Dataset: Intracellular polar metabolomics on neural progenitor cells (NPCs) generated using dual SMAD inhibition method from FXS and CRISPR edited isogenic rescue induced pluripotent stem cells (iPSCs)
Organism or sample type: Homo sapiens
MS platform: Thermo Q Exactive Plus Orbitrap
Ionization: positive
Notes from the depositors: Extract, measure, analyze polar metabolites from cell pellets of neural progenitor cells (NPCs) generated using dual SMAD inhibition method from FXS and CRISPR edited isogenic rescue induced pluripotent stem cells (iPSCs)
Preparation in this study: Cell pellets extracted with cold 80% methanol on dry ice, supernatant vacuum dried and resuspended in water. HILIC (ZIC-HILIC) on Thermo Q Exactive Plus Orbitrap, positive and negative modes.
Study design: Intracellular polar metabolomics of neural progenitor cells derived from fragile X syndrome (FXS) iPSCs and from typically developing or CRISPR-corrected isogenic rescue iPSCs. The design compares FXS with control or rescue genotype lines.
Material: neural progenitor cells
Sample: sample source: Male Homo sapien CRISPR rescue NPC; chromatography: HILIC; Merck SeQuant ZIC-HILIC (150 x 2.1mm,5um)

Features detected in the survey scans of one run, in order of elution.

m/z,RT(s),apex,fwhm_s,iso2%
104.104,30,7.4e4,19,-
170.100,30,6.6e4,11,-
157.061,30,6.4e4,10,-
234.124,30,6.0e4,26,-
319.072,32,6.7e4,11,-
177.088,32,6.6e4,13,-
136.056,33,1.7e5,27,-
139.123,33,8.9e4,43,-
207.124,34,8.0e4,16,-
233.044,34,5.8e4,26,-
146.165,34,5.0e4,7,-
72.081,36,6.5e5,20,-
151.097,36,9.8e4,34,-
209.013,36,5.5e4,13,-
195.106,37,5.8e4,26,-
268.150,39,1.4e5,20,-
130.163,39,7.8e4,11,-
182.100,39,6.5e4,40,-
141.050,39,5.9e4,19,-
171.145,39,5.4e4,13,-
254.150,39,4.7e4,14,-
344.227,40,5.1e4,11,-
98.072,42,5.6e5,43,-
118.082,42,1.2e5,23,-
118.091,42,1.1e5,27,-
114.128,42,1.1e5,97,-
196.080,42,8.8e4,21,-
105.104,42,8.0e4,11,-
115.123,42,4.7e4,11,-
239.102,43,1.8e5,20,-
169.069,43,5.8e4,20,-
116.090,43,5.3e4,10,-
253.118,44,8.0e4,41,-
98.072,46,4.9e5,23,-
284.331,46,1.0e5,81,-
149.074,46,5.7e4,24,-
105.111,47,6.3e5,84,-
136.067,47,1.8e5,46,-
164.082,47,1.3e5,50,-
149.128,47,1.2e5,33,-
254.102,47,1.1e5,41,-
156.077,47,7.0e4,13,-
158.100,47,6.9e4,44,-
137.071,49,3.5e5,37,-
187.144,49,3.1e5,6,-
215.139,49,2.2e5,6,-
147.092,49,1.8e5,7,-
118.091,49,1.3e5,24,-
118.082,49,1.2e5,10,-
156.102,49,1.1e5,13,-
176.082,49,1.0e5,67,-
89.071,49,6.4e4,10,-
270.097,49,5.3e4,10,-
203.139,50,6.3e4,13,-
97.029,52,6.1e4,11,-
157.045,56,8.0e4,23,-
96.064,56,7.7e4,10,-
240.090,56,7.5e4,14,-
163.112,56,6.9e4,24,-
177.088,56,6.4e4,21,-
75.056,56,5.3e4,11,-
187.144,57,6.6e5,6,-
127.087,57,6.0e5,63,-
133.076,57,4.1e5,6,-
138.091,57,3.5e5,7,-
119.060,57,2.5e5,7,-
135.092,57,2.2e5,6,-
140.082,57,1.9e5,106,-
222.112,57,1.6e5,29,-
208.097,57,1.5e5,10,-
168.102,57,1.5e5,24,-
219.113,57,1.3e5,30,-
218.081,57,1.1e5,16,-
83.050,57,1.1e5,34,-
150.091,57,1.0e5,76,-
190.086,57,9.9e4,47,-
82.066,57,9.8e4,71,-
118.065,57,9.5e4,36,-
228.123,57,9.4e4,47,-
227.139,57,8.8e4,23,-
319.072,57,8.2e4,40,-
268.148,57,8.2e4,14,-
120.102,57,8.1e4,47,-
173.071,57,7.7e4,24,-
210.076,57,7.3e4,59,-
180.088,57,6.9e4,36,-
212.103,57,6.5e4,13,-
117.066,57,6.4e4,17,-
218.093,57,6.2e4,20,-
189.066,57,6.2e4,16,-
221.128,57,6.0e4,14,-
210.196,57,5.2e4,16,-
136.056,59,1.3e5,24,-
247.051,59,8.3e4,9,-
193.154,59,7.1e4,14,-
249.123,59,6.9e4,31,-
129.139,59,6.0e4,14,-
124.041,59,4.9e4,11,-
190.050,60,2.0e5,9,-
232.083,60,1.0e5,74,-
257.960,60,8.5e4,23,-
193.002,60,7.9e4,20,-
120.081,60,6.4e4,14,-
207.124,60,6.1e4,21,-
135.067,60,5.8e4,16,-
157.170,62,8.5e4,44,-
228.087,62,6.5e4,14,-
125.038,63,8.1e4,36,-
141.051,63,6.1e4,20,-
156.077,63,5.0e4,7,-
250.988,64,9.0e4,30,-
268.072,64,6.9e4,16,-
203.102,64,6.1e4,16,-
112.087,66,6.4e5,59,-
178.133,66,1.1e5,53,-
85.040,66,5.3e4,19,-
118.082,67,1.3e5,24,-
150.128,67,6.9e4,16,-
150.112,67,6.7e4,19,-
213.232,67,5.9e4,19,-
170.100,67,5.8e4,10,-
192.175,69,1.5e5,20,-
421.173,69,8.0e4,43,-
260.113,69,7.6e4,30,-
282.119,70,8.3e4,49,-
160.901,70,7.0e4,19,-
149.074,70,5.2e4,19,-
235.080,70,5.2e4,16,-
337.296,72,8.3e4,30,-
210.076,73,7.7e4,16,-
271.111,73,7.6e4,21,-
89.071,73,6.6e4,19,-
75.057,73,6.1e4,11,-
171.153,73,5.2e4,10,-
268.147,74,7.7e4,27,-
160.076,74,7.5e4,11,-
105.074,76,8.2e4,71,-
168.076,76,7.2e4,9,-
127.050,77,1.0e5,90,-
196.108,77,8.7e4,24,-
251.054,77,7.8e4,53,-
206.129,77,7.5e4,23,-
207.088,77,6.0e4,21,-
130.123,79,3.5e5,86,-
238.199,79,1.6e5,37,-
221.186,79,1.4e5,30,-
151.097,79,1.2e5,36,-
156.102,79,1.0e5,31,-
129.139,79,9.4e4,13,-
139.098,79,8.3e4,66,-
116.090,79,5.8e4,17,-
128.107,79,5.5e4,21,-
140.070,80,2.2e5,30,-
190.072,80,6.1e4,13,-
187.086,80,5.9e4,91,-
136.056,82,1.6e5,21,-
268.080,82,1.1e5,54,-
405.199,82,1.1e5,26,-
136.069,82,7.9e4,33,-
177.113,82,7.3e4,27,-
156.077,82,7.1e4,9,-
120.056,82,6.2e4,21,-
158.100,82,5.8e4,27,-
132.056,82,5.5e4,13,-
219.076,82,5.0e4,11,-
182.048,83,6.7e4,29,-
129.055,83,6.6e4,20,-
206.154,84,4.5e5,39,-
332.331,84,2.1e5,9,-
178.133,84,1.1e5,6,-
179.118,84,9.1e4,33,-
550.628,84,8.9e4,87,-
220.097,84,7.4e4,27,-
186.112,84,5.1e4,11,-
126.103,86,3.9e5,43,-
136.067,86,1.6e5,39,-
141.121,86,7.0e4,27,-
179.093,86,6.8e4,19,-
170.100,86,5.4e4,10,-
261.121,87,8.3e4,29,-
251.139,87,6.2e4,23,-
159.149,89,9.3e4,69,-
547.491,89,7.2e4,30,-
201.087,89,5.7e4,20,-
209.128,90,1.0e5,24,-
164.056,90,9.5e4,40,-
217.097,90,7.8e4,19,-
163.050,90,6.8e4,56,-
176.875,92,8.7e4,27,-
189.113,92,8.5e4,36,-
227.139,92,7.3e4,39,-
94.930,92,7.2e4,14,-
208.022,92,7.0e4,11,-
182.190,92,6.6e4,36,-
192.102,92,6.0e4,19,-
100.051,93,5.9e4,14,-
149.074,93,5.7e4,10,-
137.071,94,2.6e5,20,-
97.992,94,9.3e4,77,-
192.088,94,7.5e4,44,-
268.131,94,7.2e4,41,-
254.102,94,7.1e4,16,-
257.960,94,6.6e4,33,-
139.106,94,6.2e4,7,-
268.245,94,6.1e4,34,-
339.311,96,1.4e5,31,-
146.137,96,1.2e5,17,-
225.131,96,1.1e5,33,-
206.067,96,9.8e4,101,-
89.071,96,8.0e4,16,-
115.123,96,7.2e4,17,-
116.090,96,5.9e4,13,-
267.964,96,5.1e4,10,-
144.982,97,6.7e5,23,-
222.123,97,1.1e5,31,-
154.072,97,1.1e5,84,-
178.133,97,1.0e5,9,-
131.082,97,9.5e4,41,-
115.070,97,7.2e4,19,-
128.118,97,6.3e4,16,-
210.076,97,5.5e4,11,-
110.073,97,5.0e4,9,-
119.049,99,1.0e5,89,-
195.106,99,9.4e4,61,-
106.053,99,8.1e4,70,-
393.297,99,5.7e4,7,-
268.060,100,8.4e4,9,-
192.138,102,2.6e5,36,-
199.217,102,1.5e5,19,-
180.129,102,1.3e5,34,-
222.112,102,1.2e5,10,-
120.091,102,9.4e4,50,-
268.080,102,9.4e4,13,-
218.093,102,7.5e4,23,-
75.057,102,5.2e4,16,-
211.180,103,1.4e5,40,-
136.056,103,1.3e5,10,-
195.076,103,9.2e4,39,-
278.248,103,8.6e4,29,-
120.102,103,8.5e4,40,-
210.196,103,8.4e4,27,-
204.138,104,1.2e5,40,-
337.273,106,4.9e5,7,-
361.273,106,3.0e5,7,-
222.116,106,1.5e5,16,-
577.519,107,6.9e5,7,-
363.289,107,4.8e5,7,-
365.305,107,4.4e5,7,-
816.573,107,3.9e5,7,-
532.355,107,3.8e5,10,-
311.258,107,2.2e5,6,-
389.305,107,1.2e5,6,-
629.550,109,6.5e5,9,-
842.588,109,5.0e5,7,28
838.559,109,4.9e5,7,-
810.527,109,4.3e5,13,-
902.575,109,4.0e5,9,-
603.534,109,3.6e5,9,-
887.563,109,3.6e5,9,-
801.552,109,3.5e5,7,-
575.503,109,2.1e5,7,-
655.566,109,1.5e5,6,-
836.545,109,1.5e5,7,-
885.546,109,1.5e5,7,-
689.148,110,6.8e5,9,-
760.512,110,5.9e5,9,-
733.174,110,5.7e5,9,-
804.575,110,5.6e5,7,-
654.331,110,5.4e5,9,-
740.521,110,3.6e5,10,-
783.064,110,3.6e5,7,-
778.574,110,3.5e5,13,-
794.568,110,3.4e5,10,-
87.511,110,3.3e5,4,-
786.526,110,3.1e5,11,-
84.396,110,3.0e5,10,-
487.297,110,2.8e5,10,-
473.399,110,2.7e5,6,-
219.174,110,2.5e5,6,-
708.512,110,2.2e5,9,-
777.201,110,2.2e5,9,-
532.439,110,2.0e5,10,-
980.678,111,6.2e5,10,-
429.372,111,6.1e5,9,-
718.499,111,5.9e5,9,-
742.537,111,5.2e5,10,-
754.573,111,4.1e5,30,-
628.194,111,3.6e5,7,-
794.604,111,3.6e5,18,-
674.473,111,3.6e5,9,-
702.213,111,3.5e5,7,43
81.506,111,3.5e5,4,-
776.231,111,2.8e5,9,-
796.583,111,2.8e5,11,-
762.860,111,2.6e5,13,-
780.588,111,2.5e5,13,-
777.232,111,2.5e5,7,-
637.305,111,2.5e5,9,-
659.797,111,2.4e5,6,-
913.633,111,2.0e5,6,-
850.250,111,1.9e5,7,-
84.397,113,5.7e5,11,-
747.849,113,5.3e5,9,-
87.511,113,4.5e5,14,-
832.584,113,3.7e5,9,-
796.619,113,3.2e5,16,-
768.589,113,3.0e5,13,-
371.101,113,2.9e5,9,-
90.066,113,2.8e5,11,-
862.630,113,2.6e5,10,-
772.619,113,2.4e5,14,-
87.398,113,2.3e5,14,-
554.175,113,2.2e5,6,-
860.616,113,2.2e5,10,-
223.063,113,2.1e5,6,-
89.842,113,2.1e5,10,-
87.287,113,2.0e5,10,-
772.583,113,1.8e5,9,-
86.952,113,1.8e5,10,-
84.061,113,1.7e5,10,-
84.732,113,1.6e5,11,-
738.505,113,1.6e5,6,-
445.120,113,1.4e5,6,-
466.175,113,1.4e5,7,-
90.290,113,1.4e5,6,-
744.589,114,5.9e5,14,-
754.537,114,5.9e5,13,-
718.536,114,4.7e5,11,-
806.569,114,4.6e5,11,-
84.284,114,3.2e5,14,-
770.603,114,2.9e5,7,-
300.199,114,2.7e5,9,-
81.393,114,2.7e5,13,-
81.170,114,2.6e5,11,-
84.619,114,1.7e5,13,-
702.541,114,1.6e5,10,-
78.504,114,1.4e5,7,-
488.358,116,5.0e5,10,-
293.190,116,4.1e5,10,-
776.580,116,4.1e5,14,-
378.212,116,2.4e5,9,-
338.341,116,2.1e5,10,-
297.242,116,1.6e5,7,-
728.522,117,5.3e5,14,-
718.574,117,4.4e5,16,-
769.593,117,2.7e5,10,-
758.497,117,2.6e5,10,-
416.227,117,2.5e5,9,-
532.384,117,1.9e5,6,-
678.506,117,1.9e5,13,-
702.505,117,1.6e5,6,-
399.325,117,1.6e5,10,-
84.507,119,3.8e5,11,-
237.112,119,3.4e5,11,-
330.227,119,3.3e5,7,-
415.320,119,2.8e5,9,-
612.182,119,2.6e5,14,-
291.252,119,2.2e5,6,-
81.618,119,2.2e5,14,-
383.279,119,2.0e5,7,-
362.217,119,2.0e5,7,-
798.635,119,1.5e5,10,-
610.184,120,7.0e5,24,-
118.065,120,6.9e5,10,-
369.169,120,4.7e5,9,-
281.102,120,4.0e5,9,-
111.081,120,3.3e5,9,-
195.138,120,3.0e5,7,-
249.112,120,2.8e5,9,-
318.191,120,2.4e5,6,-
267.195,120,2.4e5,7,-
227.127,120,2.3e5,10,-
334.186,120,2.3e5,9,-
115.076,120,2.3e5,9,-
265.107,120,2.3e5,9,-
101.060,120,2.0e5,7,-
209.059,121,5.2e5,7,-
91.055,121,5.0e5,11,-
97.065,121,4.7e5,13,-
109.101,121,3.7e5,9,-
119.086,121,3.3e5,9,-
121.101,121,3.0e5,10,-
99.044,121,2.6e5,9,-
125.096,121,2.5e5,9,-
137.096,121,2.5e5,6,-
650.439,121,2.4e5,10,-
530.288,121,2.3e5,10,-
147.065,121,2.3e5,7,-
165.091,121,1.7e5,17,-
736.575,123,6.7e5,21,-
255.159,123,6.6e5,9,-
288.253,123,6.1e5,9,-
611.185,123,4.8e5,30,-
403.175,123,4.0e5,10,-
298.186,123,3.8e5,9,-
95.086,123,3.2e5,11,-
113.060,123,3.1e5,7,-
448.232,123,3.1e5,6,-
111.044,123,2.3e5,10,-
167.107,123,1.9e5,6,-
